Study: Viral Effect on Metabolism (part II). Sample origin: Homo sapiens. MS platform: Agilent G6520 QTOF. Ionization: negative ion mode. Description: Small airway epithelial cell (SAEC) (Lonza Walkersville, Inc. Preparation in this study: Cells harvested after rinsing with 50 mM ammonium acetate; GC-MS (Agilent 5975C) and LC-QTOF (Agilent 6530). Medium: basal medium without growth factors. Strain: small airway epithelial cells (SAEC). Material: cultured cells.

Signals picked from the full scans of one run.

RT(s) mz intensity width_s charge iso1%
247 507.274 3.5e3 16 - -
247 115.069 2.7e3 11 - -
247 242.219 2.6e3 17 - -
247 413.124 1.8e3 27 - -
247 217.027 1.6e3 19 - -
247 362.106 1.6e3 50 - -
248 211.065 5.1e3 340 - -
248 461.198 2.1e3 34 - -
249 174.046 2.6e3 19 - -
249 270.217 2.3e3 21 - -
249 273.104 1.9e3 22 - -
250 394.193 4.1e3 56 - -
250 561.165 2.9e3 49 - -
250 358.156 1.7e3 29 - -
250 307.167 1.6e3 10 - -
251 132.999 2.4e3 19 - -
251 635.202 2.0e3 25 - -
251 312.019 1.9e3 70 - -
251 334.143 1.9e3 52 - -
251 372.109 1.7e3 57 - -
251 388.120 1.7e3 10 - -
251 540.166 1.6e3 18 - -
252 636.299 2.8e3 63 - -
252 483.270 2.7e3 7 - -
252 262.074 2.7e3 209 - -
252 285.201 2.5e3 29 - -
253 481.255 3.9e3 19 - -
253 613.222 3.8e3 50 1 37
253 315.253 3.8e3 77 - -
253 318.122 3.7e3 37 - -
253 373.175 3.3e3 31 - -
253 406.112 2.6e3 42 - -
253 309.167 1.7e3 21 - -
254 225.186 4.5e3 20 - -
254 399.109 2.8e3 11 - -
254 518.133 2.7e3 54 - -
254 351.096 2.4e3 41 - -
254 327.160 1.6e3 15 - -
255 220.066 3.1e3 208 - -
255 503.161 2.0e3 146 - -
